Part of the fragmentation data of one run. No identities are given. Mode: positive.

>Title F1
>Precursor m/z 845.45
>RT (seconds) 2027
|| Product m/z || Rel. Int. % ||
|| 333.387 || 2 ||
|| 385.291 || 20 ||
|| 386.403 || 8 ||
|| 387.346 || 2 ||
|| 505.355 || 2 ||
|| 643.488 || 100 ||
|| 644.525 || 79 ||
|| 645.502 || 85 ||
|| 646.565 || 8 ||
|| 782.451 || 3 ||

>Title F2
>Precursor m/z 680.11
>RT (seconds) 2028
|| Product m/z || Rel. Int. % ||
|| 516.364 || 18 ||
|| 605.266 || 9 ||
|| 606.404 || 11 ||
|| 621.261 || 81 ||
|| 622.329 || 17 ||
|| 623.293 || 33 ||
|| 660.569 || 26 ||
|| 661.387 || 100 ||
|| 662.407 || 44 ||
|| 663.470 || 15 ||

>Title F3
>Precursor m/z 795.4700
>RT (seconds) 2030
|| Product m/z || Rel. Int. % ||
|| 243.089 || 2 ||
|| 335.329 || 12 ||
|| 337.310 || 6 ||
|| 339.285 || 1 ||
|| 455.246 || 1 ||
|| 595.461 || 100 ||
|| 596.483 || 15 ||
|| 733.462 || 3 ||

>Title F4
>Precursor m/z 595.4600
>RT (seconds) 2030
|| Product m/z || Rel. Int. % ||
|| 173.069 || 5 ||
|| 213.256 || 6 ||
|| 215.216 || 5 ||
|| 241.116 || 4 ||
|| 243.271 || 17 ||
|| 261.182 || 7 ||
|| 285.225 || 8 ||
|| 317.278 || 4 ||
|| 319.206 || 5 ||
|| 335.276 || 100 ||

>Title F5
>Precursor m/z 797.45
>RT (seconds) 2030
|| Product m/z || Rel. Int. % ||
|| 243.275 || 3 ||
|| 335.405 || 4 ||
|| 336.344 || 4 ||
|| 337.304 || 14 ||
|| 338.359 || 2 ||
|| 339.382 || 3 ||
|| 595.487 || 17 ||
|| 596.483 || 66 ||
|| 597.539 || 100 ||
|| 598.527 || 3 ||

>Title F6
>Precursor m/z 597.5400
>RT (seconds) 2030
|| Product m/z || Rel. Int. % ||
|| 243.269 || 19 ||
|| 244.237 || 4 ||
|| 245.271 || 5 ||
|| 263.275 || 6 ||
|| 319.309 || 7 ||
|| 335.281 || 20 ||
|| 336.306 || 22 ||
|| 337.284 || 100 ||
|| 338.355 || 17 ||
|| 339.385 || 16 ||

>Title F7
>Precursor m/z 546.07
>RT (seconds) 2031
|| Product m/z || Rel. Int. % ||
|| 276.283 || 2 ||
|| 285.202 || 8 ||
|| 303.132 || 50 ||
|| 485.237 || 1 ||
|| 487.272 || 1 ||
|| 509.109 || 2 ||
|| 511.326 || 62 ||
|| 527.135 || 2 ||
|| 528.302 || 16 ||
|| 528.939 || 100 ||

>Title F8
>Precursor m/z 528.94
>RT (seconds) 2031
|| Product m/z || Rel. Int. % ||
|| 285.203 || 89 ||
|| 303.163 || 100 ||
|| 437.069 || 3 ||
|| 468.142 || 1 ||
|| 485.489 || 1 ||
|| 511.336 || 59 ||

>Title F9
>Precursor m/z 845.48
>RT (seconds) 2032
|| Product m/z || Rel. Int. % ||
|| 241.227 || 2 ||
|| 333.314 || 2 ||
|| 385.326 || 19 ||
|| 386.347 || 7 ||
|| 387.385 || 3 ||
|| 643.451 || 100 ||
|| 644.427 || 69 ||
|| 645.470 || 69 ||
|| 646.479 || 6 ||
|| 782.493 || 2 ||

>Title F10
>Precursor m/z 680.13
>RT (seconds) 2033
|| Product m/z || Rel. Int. % ||
|| 516.394 || 11 ||
|| 619.329 || 9 ||
|| 621.250 || 100 ||
|| 622.347 || 32 ||
|| 623.436 || 31 ||
|| 642.914 || 6 ||
|| 660.513 || 6 ||
|| 661.342 || 88 ||
|| 662.423 || 28 ||
|| 663.318 || 10 ||

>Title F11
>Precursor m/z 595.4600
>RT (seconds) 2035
|| Product m/z || Rel. Int. % ||
|| 173.119 || 10 ||
|| 187.140 || 5 ||
|| 197.050 || 6 ||
|| 199.202 || 5 ||
|| 241.140 || 5 ||
|| 243.246 || 23 ||
|| 285.267 || 10 ||
|| 317.237 || 6 ||
|| 335.344 || 100 ||
|| 337.344 || 74 ||

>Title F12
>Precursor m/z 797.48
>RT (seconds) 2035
|| Product m/z || Rel. Int. % ||
|| 335.249 || 6 ||
|| 336.298 || 5 ||
|| 337.323 || 17 ||
|| 338.291 || 3 ||
|| 339.273 || 2 ||
|| 595.558 || 23 ||
|| 596.492 || 83 ||
|| 597.515 || 100 ||
|| 598.594 || 11 ||
|| 734.467 || 1 ||

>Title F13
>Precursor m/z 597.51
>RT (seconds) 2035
|| Product m/z || Rel. Int. % ||
|| 174.951 || 3 ||
|| 243.234 || 11 ||
|| 244.275 || 5 ||
|| 245.250 || 4 ||
|| 263.281 || 5 ||
|| 335.165 || 19 ||
|| 336.267 || 32 ||
|| 337.303 || 100 ||
|| 338.402 || 17 ||
|| 339.395 || 8 ||

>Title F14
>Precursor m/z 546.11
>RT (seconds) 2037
|| Product m/z || Rel. Int. % ||
|| 285.293 || 6 ||
|| 303.085 || 43 ||
|| 511.283 || 59 ||
|| 528.282 || 15 ||
|| 528.957 || 100 ||

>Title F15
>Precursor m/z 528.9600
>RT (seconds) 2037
|| Product m/z || Rel. Int. % ||
|| 285.312 || 79 ||
|| 303.149 || 100 ||
|| 349.375 || 1 ||
|| 487.300 || 2 ||
|| 510.714 || 9 ||
|| 511.393 || 38 ||

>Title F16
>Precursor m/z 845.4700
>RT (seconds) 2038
|| Product m/z || Rel. Int. % ||
|| 333.317 || 2 ||
|| 385.394 || 16 ||
|| 386.349 || 8 ||
|| 387.428 || 2 ||
|| 505.301 || 2 ||
|| 643.470 || 100 ||
|| 644.472 || 76 ||
|| 645.489 || 57 ||
|| 646.612 || 7 ||
|| 782.625 || 2 ||

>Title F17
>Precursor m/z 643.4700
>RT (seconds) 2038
|| Product m/z || Rel. Int. % ||
|| 183.093 || 5 ||
|| 185.072 || 5 ||
|| 190.855 || 3 ||
|| 197.028 || 10 ||
|| 199.162 || 5 ||
|| 223.095 || 6 ||
|| 225.103 || 3 ||
|| 385.283 || 100 ||
|| 386.327 || 19 ||
|| 387.321 || 7 ||

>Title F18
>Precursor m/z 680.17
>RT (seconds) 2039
|| Product m/z || Rel. Int. % ||
|| 568.251 || 5 ||
|| 618.861 || 9 ||
|| 621.248 || 100 ||
|| 622.287 || 21 ||
|| 623.355 || 18 ||
|| 624.276 || 6 ||
|| 661.387 || 50 ||
|| 662.437 || 21 ||
|| 663.453 || 14 ||
|| 678.413 || 6 ||

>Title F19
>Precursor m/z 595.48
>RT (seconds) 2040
|| Product m/z || Rel. Int. % ||
|| 185.113 || 3 ||
|| 199.128 || 4 ||
|| 201.125 || 3 ||
|| 241.296 || 5 ||
|| 243.251 || 21 ||
|| 245.212 || 4 ||
|| 317.234 || 5 ||
|| 319.301 || 3 ||
|| 335.348 || 100 ||
|| 337.375 || 77 ||

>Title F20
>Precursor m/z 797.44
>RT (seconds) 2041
|| Product m/z || Rel. Int. % ||
|| 243.271 || 2 ||
|| 335.274 || 7 ||
|| 336.357 || 5 ||
|| 337.307 || 12 ||
|| 338.284 || 5 ||
|| 339.354 || 2 ||
|| 595.466 || 23 ||
|| 596.493 || 100 ||
|| 597.484 || 80 ||
|| 598.512 || 4 ||

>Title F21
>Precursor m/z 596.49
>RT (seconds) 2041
|| Product m/z || Rel. Int. % ||
|| 175.097 || 11 ||
|| 242.913 || 15 ||
|| 261.285 || 7 ||
|| 285.317 || 8 ||
|| 333.273 || 6 ||
|| 335.258 || 61 ||
|| 336.300 || 41 ||
|| 337.307 || 100 ||
|| 338.322 || 49 ||
|| 339.248 || 13 ||

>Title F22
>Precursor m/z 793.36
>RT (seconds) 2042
|| Product m/z || Rel. Int. % ||
|| 241.157 || 2 ||
|| 243.272 || 2 ||
|| 245.210 || 1 ||
|| 333.343 || 10 ||
|| 335.219 || 12 ||
|| 337.291 || 7 ||
|| 592.668 || 11 ||
|| 593.486 || 100 ||
|| 594.554 || 4 ||
|| 731.437 || 6 ||

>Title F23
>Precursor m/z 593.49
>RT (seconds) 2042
|| Product m/z || Rel. Int. % ||
|| 171.190 || 5 ||
|| 173.122 || 5 ||
|| 177.139 || 7 ||
|| 185.214 || 5 ||
|| 241.241 || 8 ||
|| 243.253 || 28 ||
|| 259.237 || 9 ||
|| 333.279 || 77 ||
|| 335.252 || 100 ||
|| 337.274 || 27 ||

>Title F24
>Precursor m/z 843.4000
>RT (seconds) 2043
|| Product m/z || Rel. Int. % ||
|| 385.285 || 17 ||
|| 386.344 || 3 ||
|| 505.255 || 1 ||
|| 641.450 || 9 ||
|| 643.391 || 100 ||
|| 644.521 || 15 ||
|| 780.451 || 1 ||
|| 781.481 || 1 ||

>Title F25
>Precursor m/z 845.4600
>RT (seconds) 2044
|| Product m/z || Rel. Int. % ||
|| 241.102 || 2 ||
|| 385.312 || 13 ||
|| 386.302 || 4 ||
|| 387.271 || 2 ||
|| 505.330 || 1 ||
|| 643.521 || 100 ||
|| 644.466 || 67 ||
|| 645.496 || 48 ||
|| 646.597 || 4 ||

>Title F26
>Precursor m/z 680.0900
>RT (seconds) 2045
|| Product m/z || Rel. Int. % ||
|| 567.416 || 5 ||
|| 619.032 || 6 ||
|| 621.332 || 100 ||
|| 622.336 || 20 ||
|| 623.391 || 17 ||
|| 643.249 || 7 ||
|| 660.642 || 6 ||
|| 661.477 || 41 ||
|| 662.536 || 26 ||
|| 663.646 || 5 ||

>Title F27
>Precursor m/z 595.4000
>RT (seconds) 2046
|| Product m/z || Rel. Int. % ||
|| 173.184 || 5 ||
|| 241.165 || 4 ||
|| 245.239 || 5 ||
|| 285.171 || 8 ||
|| 317.307 || 8 ||
|| 333.330 || 5 ||
|| 334.388 || 5 ||
|| 335.311 || 100 ||
|| 336.698 || 11 ||
|| 337.397 || 73 ||

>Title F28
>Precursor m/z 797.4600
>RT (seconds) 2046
|| Product m/z || Rel. Int. % ||
|| 243.233 || 2 ||
|| 335.350 || 8 ||
|| 336.268 || 6 ||
|| 337.286 || 13 ||
|| 338.211 || 4 ||
|| 339.371 || 2 ||
|| 595.564 || 30 ||
|| 596.522 || 100 ||
|| 597.465 || 76 ||
|| 598.557 || 8 ||

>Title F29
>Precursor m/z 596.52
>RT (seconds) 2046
|| Product m/z || Rel. Int. % ||
|| 241.273 || 12 ||
|| 243.282 || 21 ||
|| 259.270 || 6 ||
|| 261.326 || 8 ||
|| 319.133 || 6 ||
|| 335.211 || 60 ||
|| 336.233 || 47 ||
|| 337.342 || 100 ||
|| 338.256 || 54 ||
|| 339.364 || 11 ||

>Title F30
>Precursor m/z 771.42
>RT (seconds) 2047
|| Product m/z || Rel. Int. % ||
|| 311.309 || 11 ||
|| 313.284 || 7 ||
|| 569.421 || 2 ||
|| 570.670 || 14 ||
|| 571.504 || 100 ||
|| 708.571 || 3 ||
|| 709.568 || 1 ||

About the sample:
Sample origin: Pelagomonas sp.
Acquired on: LTQ XL
Preparation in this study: Total lipid extracts of phytoplankton cultures analysed by LC-MS on an LTQ XL in positive ion mode.
Study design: Total lipid extracts of five marine eukaryotic phytoplankton cultures were profiled by intact polar lipid mass spectrometry in positive mode. The design compares lipid profiles across different phytoplankton species, with one Pelagomonas culture grown without iron.
Sample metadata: method: LTQ XL, positive mode; extract: total lipid extract; strain: CCMP1756; medium: iron-free medium
Data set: Eukaryotic marine phytoplankton cultures total lipid extracts positive mode
Tags: intact polar lipids, eukaryotic marine phytoplankton, phytoplankton cultures, lipids
Accession: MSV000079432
